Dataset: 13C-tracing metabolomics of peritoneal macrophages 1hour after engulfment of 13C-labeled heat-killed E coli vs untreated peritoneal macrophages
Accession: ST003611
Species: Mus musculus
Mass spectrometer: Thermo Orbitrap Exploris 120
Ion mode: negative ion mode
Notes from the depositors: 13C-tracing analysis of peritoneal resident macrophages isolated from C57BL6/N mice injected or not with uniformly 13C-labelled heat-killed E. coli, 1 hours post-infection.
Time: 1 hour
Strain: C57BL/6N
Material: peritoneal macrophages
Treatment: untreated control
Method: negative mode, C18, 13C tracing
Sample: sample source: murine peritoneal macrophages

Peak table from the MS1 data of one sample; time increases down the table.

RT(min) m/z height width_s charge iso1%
3.71 200.986 2.7e5 4 - -
3.71 103.004 2.7e5 2 - -
3.71 261.098 2.5e5 5 - -
3.71 673.482 2.4e5 2 - -
3.71 143.035 2.4e5 7 - -
3.71 436.283 2.3e5 5 - -
3.71 738.541 2.3e5 6 - -
3.71 331.140 2.1e5 5 - -
3.71 345.155 2.0e5 5 - -
3.71 152.986 2.0e5 4 - -
3.71 146.046 2.0e5 3 - -
3.71 885.550 1.9e5 2 - -
3.71 699.497 1.9e5 2 - -
3.71 315.109 1.9e5 4 - -
3.71 183.066 1.9e5 6 - -
3.71 271.082 1.9e5 4 - -
3.71 301.166 1.8e5 6 - -
3.71 331.176 1.8e5 6 - -
3.71 93.001 1.7e5 3 - -
3.71 795.551 1.7e5 6 1 63
3.71 211.098 1.6e5 3 - -
3.71 299.114 1.6e5 6 - -
3.71 389.182 1.6e5 6 - -
3.71 366.218 1.5e5 2 - -
3.71 359.135 1.5e5 7 - -
3.71 361.151 1.5e5 5 - -
3.71 739.534 1.4e5 11 - -
3.71 433.336 1.4e5 1 - -
3.71 283.119 1.4e5 5 - -
3.71 197.082 1.4e5 3 - -
3.71 577.433 1.4e5 2 - -
3.71 233.067 1.3e5 2 - -
3.71 313.129 1.3e5 5 - -
3.71 357.192 1.3e5 6 - -
3.71 333.119 1.2e5 2 - -
3.71 275.150 1.0e5 3 - -
3.71 287.186 9.2e4 5 - -
3.71 371.208 8.7e4 4 - -
3.71 201.077 8.2e5 4 - -
3.71 766.539 7.8e5 4 1 50
3.71 259.119 6.8e5 6 - -
3.71 812.545 6.1e5 2 1 49
3.71 219.087 6.1e5 5 - -
3.71 716.524 5.3e5 2 1 34
3.71 774.546 4.6e5 5 1 48
3.71 724.528 4.6e5 3 1 44
3.71 115.040 4.4e5 6 - -
3.71 243.124 4.1e5 4 - -
3.71 229.108 3.9e5 5 - -
3.71 75.009 3.9e5 5 - -
3.71 838.561 3.8e5 2 1 70
3.71 127.040 3.8e5 9 - -
3.71 94.981 3.8e5 4 - -
3.71 819.496 3.1e5 2 1 49
3.71 271.119 3.0e5 4 - -
3.71 193.028 3.0e5 1 - -
3.71 776.560 2.7e5 3 1 49
3.71 275.114 2.7e5 5 - -
3.71 306.040 2.6e5 2 - -
3.71 317.088 2.2e5 5 - -
3.71 285.134 2.2e5 8 - -
3.71 303.145 2.2e5 4 - -
3.71 714.508 2.2e5 4 - -
3.71 170.046 2.2e5 2 - -
3.71 377.067 2.1e5 2 - -
3.71 127.076 2.1e5 3 - -
3.71 306.197 2.0e5 5 - -
3.71 116.035 2.0e5 2 - -
3.71 698.513 2.0e5 3 - -
3.71 269.103 1.8e5 5 - -
3.71 169.087 1.8e5 8 - -
3.71 145.087 1.8e5 6 - -
3.71 227.129 1.7e5 6 - -
3.71 245.139 1.7e5 5 - -
3.71 343.140 1.7e5 3 - -
3.71 431.229 1.5e5 5 - -
3.71 269.249 1.5e5 6 - -
3.71 842.981 1.5e5 2 2 151
3.71 764.523 1.5e5 3 - -
3.71 123.984 1.4e5 1 - -
3.71 847.570 1.4e5 2 - -
3.71 257.176 1.4e5 5 - -
3.71 802.560 1.3e5 3 - -
3.71 371.171 1.3e5 5 - -
3.71 277.129 1.2e5 4 - -
3.71 319.140 1.1e5 4 - -
3.72 747.566 5.9e5 4 1 41
3.72 185.082 5.4e5 4 - -
3.72 257.103 4.9e5 6 - -
3.72 462.299 2.4e5 2 - -
3.72 241.217 2.2e5 8 - -
3.72 253.217 2.0e5 7 - -
3.72 832.608 1.8e5 3 - -
3.72 186.077 1.7e5 2 - -
3.72 762.530 1.7e5 4 - -
3.72 641.573 1.7e5 2 - -
3.72 359.171 1.6e5 5 - -
3.72 417.213 1.4e5 4 - -
3.72 789.613 1.3e5 3 - -
3.72 337.078 1.2e5 2 - -
